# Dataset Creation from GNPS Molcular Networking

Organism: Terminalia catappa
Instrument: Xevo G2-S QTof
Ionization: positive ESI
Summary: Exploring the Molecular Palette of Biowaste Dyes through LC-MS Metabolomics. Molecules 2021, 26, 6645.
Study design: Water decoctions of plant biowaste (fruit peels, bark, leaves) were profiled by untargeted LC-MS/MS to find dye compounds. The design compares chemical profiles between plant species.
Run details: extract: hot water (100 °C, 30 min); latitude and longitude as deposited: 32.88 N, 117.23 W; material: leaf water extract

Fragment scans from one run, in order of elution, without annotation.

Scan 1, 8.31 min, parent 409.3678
#Product m/z;Int.
95.083;100
81.069;69
91.051;34
79.053;32
93.069;29
105.068;20
107.085;19
67.055;17
119.082;14
133.101;14
77.040;12
109.102;12
145.096;9
82.071;6
159.120;6
121.100;5
115.056;5
147.117;5

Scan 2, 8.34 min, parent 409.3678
#Product m/z;Int.
95.083;100
81.065;57
79.053;33
91.055;33
105.070;33
93.069;30
119.087;23
107.085;22
109.102;21
133.103;19
67.055;19
121.100;14
77.036;12
145.106;7
131.088;7
147.117;6
135.117;6
123.122;6

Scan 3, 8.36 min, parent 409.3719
#Product m/z;Int.
95.083;100
81.069;53
105.068;35
93.069;34
91.051;34
107.085;26
79.052;26
119.085;26
109.102;20
121.098;16
133.103;15
77.036;13
67.055;13
123.115;8
145.101;8
159.115;7
147.119;7
131.083;6

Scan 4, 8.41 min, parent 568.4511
#Product m/z;Int.
105.068;100
119.085;95
145.099;74
91.051;65
143.082;62
131.086;58
157.098;53
117.066;40
133.101;39
142.078;37
93.071;35
159.118;31
129.067;29
183.119;28
169.100;27
95.047;27
107.087;26
156.100;25

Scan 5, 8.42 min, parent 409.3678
#Product m/z;Int.
95.083;100
81.071;51
67.053;30
105.070;29
79.052;29
91.057;28
109.102;28
107.081;22
119.082;22
93.065;19
121.105;16
133.103;13
145.101;13
147.119;12
131.088;11
135.117;11
110.106;9
159.125;9

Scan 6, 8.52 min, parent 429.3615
#Product m/z;Int.
165.091;100
137.094;60
121.062;45
91.055;37
119.085;27
107.085;26
105.070;19
122.073;18
109.099;17
149.096;15
135.079;14
93.069;13
77.036;12
79.052;12
136.087;11
81.069;10
175.075;9
67.055;8

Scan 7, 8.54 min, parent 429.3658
#Product m/z;Int.
165.091;100
137.094;64
91.051;35
121.062;31
119.085;26
107.085;21
122.070;19
105.066;18
149.096;17
109.102;17
135.079;14
93.069;12
79.052;11
136.087;10
81.069;9
77.036;7
131.086;6
67.053;6

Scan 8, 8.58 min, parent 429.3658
#Product m/z;Int.
165.088;100
137.099;85
91.053;43
119.085;42
121.064;37
122.073;27
107.083;25
105.070;22
135.079;21
136.089;20
149.099;19
109.104;17
166.094;17
79.052;17
81.067;14
93.069;14
131.088;12
67.053;11

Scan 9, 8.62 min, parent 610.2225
#Product m/z;Int.
267.000;100
73.045;87
147.065;63
281.048;33
250.970;20
221.085;20
265.021;18
149.049;16
268.990;14
267.997;13
384.951;9
400.983;9
207.032;9
326.968;8
148.066;7
282.054;7
248.993;6
401.996;6

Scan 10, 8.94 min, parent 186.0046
#Product m/z;Int.
92.049;100
106.903;90
93.057;61
106.063;45
77.036;38
78.033;20
65.038;20
67.040;16
79.044;11
80.044;9
66.043;8
91.037;4

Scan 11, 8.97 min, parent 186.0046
#Product m/z;Int.
92.049;100
106.903;97
93.057;56
77.036;36
106.063;35
67.038;19
78.031;18
65.036;18
80.048;10
104.047;7
79.039;7
66.045;5

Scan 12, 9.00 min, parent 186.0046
#Product m/z;Int.
106.903;100
92.047;80
93.055;58
106.063;43
77.036;33
67.038;21
78.033;18
65.036;15
66.046;10
79.037;7
80.052;7

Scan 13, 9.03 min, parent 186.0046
#Product m/z;Int.
106.903;100
92.049;57
93.057;40
106.063;26
77.038;21
67.038;12
78.033;10
65.034;7
80.048;5
104.045;5
79.053;5
66.041;4

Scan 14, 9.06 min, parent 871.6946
#Product m/z;Int.
533.259;100
593.281;98
534.256;25
594.284;24
592.270;22
459.222;7
460.227;5

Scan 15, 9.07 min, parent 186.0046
#Product m/z;Int.
106.903;100
92.049;57
93.057;45
106.065;29
77.040;25
67.038;20
65.038;14
78.034;14
80.048;7
66.043;7
79.053;5

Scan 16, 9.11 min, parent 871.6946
#Product m/z;Int.
533.259;100
593.276;97
592.270;26
594.279;24
534.261;22
459.214;5
460.223;4

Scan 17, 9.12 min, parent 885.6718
#Product m/z;Int.
547.236;100
607.257;28
548.241;20
579.257;7
606.249;7
608.261;5
519.244;4

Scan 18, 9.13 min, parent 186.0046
#Product m/z;Int.
106.903;100
92.049;39
93.055;28
77.038;22
106.067;17
65.036;14
67.041;12
78.033;10
66.043;7
79.052;5
80.052;4

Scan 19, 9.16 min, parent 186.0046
#Product m/z;Int.
106.903;100
92.047;35
93.055;25
77.034;17
106.067;14
67.040;11
65.036;8
78.033;8
80.048;6

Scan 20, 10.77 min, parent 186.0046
#Product m/z;Int.
92.049;100
93.055;74
77.038;51
106.065;49
106.903;37
65.038;21
78.034;20
67.041;19
80.050;12
79.052;11
104.052;6
66.046;6
94.060;5

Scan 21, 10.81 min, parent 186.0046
#Product m/z;Int.
92.049;100
93.055;82
77.036;47
106.063;41
106.903;23
78.034;21
67.041;17
65.038;15
66.043;10
79.052;7
80.048;6
104.049;6
107.070;5

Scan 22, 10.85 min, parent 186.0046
#Product m/z;Int.
92.049;100
93.057;74
106.903;42
77.036;33
106.063;32
65.038;22
67.041;22
78.031;21
66.043;12
79.042;11
80.048;10
104.045;5
94.062;4

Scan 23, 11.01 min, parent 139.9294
#Product m/z;Int.
57.933;100
59.928;84
56.966;9
61.926;8
98.964;7
60.932;5
67.932;5
62.896;4
58.926;4

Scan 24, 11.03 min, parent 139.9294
#Product m/z;Int.
57.933;100
59.931;58
97.903;5
58.931;5
61.924;5
61.071;5

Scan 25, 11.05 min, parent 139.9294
#Product m/z;Int.
59.928;100
57.932;84
56.964;14
61.928;8
83.927;8
58.931;5
99.895;4
60.930;4

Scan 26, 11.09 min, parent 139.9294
#Product m/z;Int.
57.932;100
59.928;54
56.964;23
67.929;5
80.971;5
98.014;5
98.962;5

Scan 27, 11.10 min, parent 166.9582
#Product m/z;Int.
67.935;100
84.956;32
71.929;18
83.931;17
69.930;14
68.937;13
65.967;12
56.966;10
57.935;8
54.936;7
55.937;6
72.944;6
60.983;6
66.942;5
77.038;4
